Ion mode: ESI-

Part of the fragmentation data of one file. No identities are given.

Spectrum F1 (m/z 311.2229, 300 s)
peak 293.212 11
peak 311.223 100

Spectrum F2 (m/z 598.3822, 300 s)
peak 598.382 100

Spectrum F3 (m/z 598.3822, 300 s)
peak 88.040 10
peak 159.078 4
peak 196.109 12
peak 214.120 7
peak 470.262 7
peak 598.383 100

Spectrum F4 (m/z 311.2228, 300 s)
peak 293.212 11
peak 311.223 100

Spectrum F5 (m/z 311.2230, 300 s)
peak 242.176 25
peak 311.223 100

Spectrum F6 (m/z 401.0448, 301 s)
peak 401.045 100

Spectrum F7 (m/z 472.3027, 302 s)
peak 472.303 100

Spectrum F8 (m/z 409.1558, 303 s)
peak 221.097 100
peak 409.156 31

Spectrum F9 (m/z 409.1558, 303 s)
peak 340.085 16
peak 409.156 100

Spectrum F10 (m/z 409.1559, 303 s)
peak 155.038 24
peak 340.085 12
peak 409.156 100

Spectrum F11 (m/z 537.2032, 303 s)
peak 509.209 12
peak 537.203 100

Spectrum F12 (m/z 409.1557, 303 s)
peak 152.996 7
peak 340.085 15
peak 409.156 100

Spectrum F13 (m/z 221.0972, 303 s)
peak 221.097 100

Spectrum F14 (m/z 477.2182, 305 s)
peak 477.218 100

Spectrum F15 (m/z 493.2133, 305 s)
peak 435.172 61
peak 493.212 100

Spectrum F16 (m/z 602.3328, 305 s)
peak 341.219 56
peak 441.308 27
peak 566.356 76
peak 602.334 100

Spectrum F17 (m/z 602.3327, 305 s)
peak 323.209 16
peak 341.219 62
peak 441.308 30
peak 566.356 80
peak 602.333 100

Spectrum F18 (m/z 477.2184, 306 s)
peak 116.051 10
peak 477.220 100

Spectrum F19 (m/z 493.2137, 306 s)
peak 435.172 100
peak 493.213 68

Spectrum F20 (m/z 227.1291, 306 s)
peak 165.129 4
peak 227.129 100

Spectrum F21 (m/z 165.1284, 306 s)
peak 80.027 8
peak 165.129 100

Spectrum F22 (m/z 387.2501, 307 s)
peak 387.250 100

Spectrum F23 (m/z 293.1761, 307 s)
peak 293.176 100

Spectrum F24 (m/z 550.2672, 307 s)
peak 293.176 100
peak 294.179 20
peak 550.267 5

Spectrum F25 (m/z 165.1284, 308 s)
peak 136.933 11
peak 165.129 100

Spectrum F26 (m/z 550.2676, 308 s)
peak 96.009 85
peak 361.225 100

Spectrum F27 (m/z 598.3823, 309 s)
peak 598.383 100

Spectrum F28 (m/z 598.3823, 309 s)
peak 88.040 6
peak 196.109 7
peak 214.120 4
peak 313.225 3
peak 456.246 4
peak 470.261 5
peak 598.383 100

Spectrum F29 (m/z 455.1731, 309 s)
peak 323.156 27
peak 455.168 100

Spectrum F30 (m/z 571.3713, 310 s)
peak 571.371 100

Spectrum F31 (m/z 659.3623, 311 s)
peak 659.362 100

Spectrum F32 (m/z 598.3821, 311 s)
peak 88.040 8
peak 196.109 7
peak 214.120 4
peak 456.246 4
peak 470.262 5
peak 598.383 100

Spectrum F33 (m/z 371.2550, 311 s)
peak 371.255 100

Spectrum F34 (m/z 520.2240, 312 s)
peak 520.224 100

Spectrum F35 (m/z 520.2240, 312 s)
peak 407.127 19
peak 451.154 100
peak 520.224 97

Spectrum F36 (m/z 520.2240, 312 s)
peak 295.228 6
peak 407.127 17
peak 451.154 95
peak 520.223 100

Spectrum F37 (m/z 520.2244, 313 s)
peak 295.228 9
peak 407.127 10
peak 451.154 100
peak 520.219 24

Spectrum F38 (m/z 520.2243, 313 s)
peak 295.228 9
peak 407.128 9
peak 451.154 100
peak 520.217 21

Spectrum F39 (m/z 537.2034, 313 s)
peak 505.177 100
peak 537.203 90

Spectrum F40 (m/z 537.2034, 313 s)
peak 140.051 77
peak 208.113 56
peak 280.098 100
peak 505.177 50
peak 537.200 89

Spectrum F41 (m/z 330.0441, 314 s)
peak 330.044 100

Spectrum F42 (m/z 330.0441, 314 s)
peak 288.034 10
peak 330.045 100

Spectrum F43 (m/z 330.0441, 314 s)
peak 288.034 9
peak 330.044 100

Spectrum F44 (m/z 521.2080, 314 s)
peak 521.209 100
peak 521.305 9

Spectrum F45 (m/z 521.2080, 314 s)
peak 503.199 15
peak 521.209 100

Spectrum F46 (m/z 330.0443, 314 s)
peak 288.034 30
peak 330.044 100

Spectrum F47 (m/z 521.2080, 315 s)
peak 521.209 100
peak 521.307 13

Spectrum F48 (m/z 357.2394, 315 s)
peak 357.239 100

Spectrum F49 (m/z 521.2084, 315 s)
peak 521.208 100

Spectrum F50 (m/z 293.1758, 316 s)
peak 293.176 100

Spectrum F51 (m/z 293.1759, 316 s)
peak 249.186 70
peak 293.176 100

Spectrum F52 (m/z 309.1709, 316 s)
peak 309.171 100

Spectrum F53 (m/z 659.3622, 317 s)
peak 659.362 100

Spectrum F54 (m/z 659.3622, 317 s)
peak 61.988 100
peak 552.340 13
peak 596.367 13
peak 659.363 32

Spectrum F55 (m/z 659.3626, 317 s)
peak 61.988 100
peak 552.341 15
peak 596.368 13
peak 659.363 35

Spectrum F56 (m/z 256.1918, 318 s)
peak 256.192 100

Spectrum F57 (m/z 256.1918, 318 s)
peak 130.087 100
peak 256.192 66

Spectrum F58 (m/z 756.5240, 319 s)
peak 756.524 100

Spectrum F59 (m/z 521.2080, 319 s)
peak 521.208 100

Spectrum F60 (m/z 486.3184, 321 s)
peak 381.228 7
peak 486.318 100

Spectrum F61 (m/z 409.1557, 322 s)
peak 409.156 100

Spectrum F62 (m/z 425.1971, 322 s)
peak 425.197 100

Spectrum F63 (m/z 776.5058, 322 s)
peak 776.506 100

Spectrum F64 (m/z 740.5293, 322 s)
peak 740.529 100

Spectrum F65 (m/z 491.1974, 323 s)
peak 437.151 57
peak 491.197 100

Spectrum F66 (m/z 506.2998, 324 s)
peak 506.300 100

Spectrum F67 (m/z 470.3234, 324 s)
peak 300.033 2
peak 470.323 100

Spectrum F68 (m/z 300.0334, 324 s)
peak 258.077 12
peak 300.034 100

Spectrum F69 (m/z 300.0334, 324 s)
peak 300.033 100

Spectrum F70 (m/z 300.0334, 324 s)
peak 258.077 16
peak 285.010 2
peak 300.034 100

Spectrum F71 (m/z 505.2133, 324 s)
peak 436.144 21
peak 505.215 100

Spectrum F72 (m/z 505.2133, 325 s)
peak 300.033 100
peak 301.037 17
peak 505.213 32

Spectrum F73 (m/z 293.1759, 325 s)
peak 293.176 100

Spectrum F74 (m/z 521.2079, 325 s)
peak 172.077 18
peak 521.207 100
